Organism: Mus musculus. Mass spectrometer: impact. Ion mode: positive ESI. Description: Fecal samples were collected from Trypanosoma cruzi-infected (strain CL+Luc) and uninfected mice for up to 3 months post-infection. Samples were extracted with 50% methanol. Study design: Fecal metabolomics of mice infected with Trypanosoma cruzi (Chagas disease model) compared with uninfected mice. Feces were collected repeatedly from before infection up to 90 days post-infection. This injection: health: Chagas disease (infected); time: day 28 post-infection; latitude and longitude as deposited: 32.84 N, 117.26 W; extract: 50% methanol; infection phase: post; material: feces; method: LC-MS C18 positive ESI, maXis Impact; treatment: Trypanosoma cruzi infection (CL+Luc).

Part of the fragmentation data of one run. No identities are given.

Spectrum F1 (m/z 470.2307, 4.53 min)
mass/charge | 468.3080 | 467.2923 | 422.3044 | 369.1966 | 367.1827 | 351.1852 | 349.1704 | 347.1546 | 346.1518 | 345.1469 | 333.1749 | 261.1260 | 247.0881 | 228.0506 | 180.1051 | 156.0818 | 110.0760
rel_int | 154 | 48 | 43 | 55 | 85 | 136 | 64 | 48 | 265 | 1000 | 44 | 160 | 54 | 45 | 60 | 89 | 57

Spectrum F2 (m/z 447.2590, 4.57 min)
mass/charge | 447.2585 | 376.2425 | 375.2383 | 253.1951 | 140.1126 | 134.0323 | 124.0815
rel_int | 1000 | 233 | 997 | 42 | 65 | 48 | 77

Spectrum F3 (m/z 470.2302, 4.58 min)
mass/charge | 468.3081 | 422.3042 | 369.1993 | 351.1860 | 347.1580 | 346.1495 | 345.1466 | 304.0573 | 303.0532 | 261.1282 | 247.0881 | 156.0817 | 110.0772
rel_int | 166 | 52 | 47 | 126 | 69 | 267 | 1000 | 70 | 511 | 43 | 46 | 65 | 64

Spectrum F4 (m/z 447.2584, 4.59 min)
mass/charge | 447.2593 | 376.2410 | 375.2384 | 140.1127 | 124.0814
rel_int | 933 | 200 | 1000 | 48 | 41

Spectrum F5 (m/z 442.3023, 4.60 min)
mass/charge | 440.1492 | 439.3148 | 375.2388 | 325.1063 | 309.0901 | 256.0477 | 251.1822 | 228.0529 | 177.0576 | 140.1152 | 137.0652 | 131.0756 | 130.0917 | 124.0808 | 120.0897 | 103.0819 | 93.0758 | 84.0875
rel_int | 90 | 102 | 1000 | 98 | 114 | 111 | 92 | 387 | 109 | 123 | 228 | 432 | 172 | 117 | 123 | 129 | 97 | 102

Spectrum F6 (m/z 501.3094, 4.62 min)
mass/charge | 499.3107 | 317.0691 | 274.1679 | 273.1632 | 246.1725 | 245.1688 | 229.1585 | 218.1787 | 217.1740 | 134.1019 | 132.0855 | 116.0759 | 110.0771 | 98.1025 | 86.1029
rel_int | 43 | 148 | 111 | 499 | 174 | 1000 | 98 | 110 | 516 | 149 | 82 | 179 | 41 | 292 | 93

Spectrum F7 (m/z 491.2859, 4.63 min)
mass/charge | 491.2854 | 489.3217 | 421.2697 | 420.2683 | 419.2642 | 387.2058 | 369.1975 | 351.1888 | 333.1791 | 247.0891 | 233.1698 | 149.1016 | 120.0859
rel_int | 1000 | 42 | 40 | 176 | 734 | 36 | 113 | 90 | 42 | 47 | 36 | 31 | 32

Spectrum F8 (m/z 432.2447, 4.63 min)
mass/charge | 432.2449 | 414.2334 | 368.2238 | 304.1248 | 293.2143 | 291.1989 | 286.1148 | 258.1208 | 240.1099 | 229.0600 | 228.0518 | 204.1093 | 146.0323 | 125.1010 | 120.0714 | 118.0920 | 109.1062 | 100.0282
rel_int | 334 | 370 | 224 | 239 | 242 | 214 | 166 | 217 | 384 | 932 | 1000 | 222 | 308 | 179 | 206 | 499 | 232 | 189

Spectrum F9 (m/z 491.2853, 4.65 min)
mass/charge | 491.2854 | 420.2674 | 419.2646 | 369.1971 | 351.1891
rel_int | 1000 | 180 | 813 | 56 | 68

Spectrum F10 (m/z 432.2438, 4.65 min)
mass/charge | 432.2451 | 414.2333 | 368.2312 | 351.1882 | 314.1485 | 304.1260 | 293.2131 | 291.1984 | 276.1284 | 258.1207 | 240.1099 | 230.0617 | 229.0592 | 228.0522 | 165.0964 | 160.0479 | 146.0307 | 118.0921
rel_int | 130 | 200 | 104 | 75 | 76 | 72 | 106 | 152 | 85 | 93 | 161 | 118 | 1000 | 926 | 76 | 109 | 139 | 158

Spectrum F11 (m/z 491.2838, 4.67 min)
mass/charge | 491.2845 | 489.3189 | 420.2670 | 419.2626 | 387.2083 | 369.1949 | 369.1462 | 368.1369 | 367.1321 | 351.1864 | 349.1686 | 287.1676 | 258.1885 | 245.1573 | 204.0702 | 180.1061 | 149.1010
rel_int | 1000 | 43 | 189 | 748 | 37 | 83 | 77 | 165 | 259 | 75 | 50 | 80 | 59 | 46 | 91 | 140 | 34

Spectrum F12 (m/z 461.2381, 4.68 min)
mass/charge | 461.2370 | 459.2856 | 459.2466 | 458.3376 | 403.2355 | 390.2221 | 389.2173 | 353.2075 | 335.1920 | 331.2139 | 256.0433 | 247.0890 | 228.0515 | 144.1060 | 137.0641 | 130.0552 | 120.0858 | 119.0898
rel_int | 1000 | 65 | 99 | 79 | 147 | 214 | 934 | 65 | 79 | 143 | 69 | 73 | 201 | 273 | 87 | 70 | 94 | 73
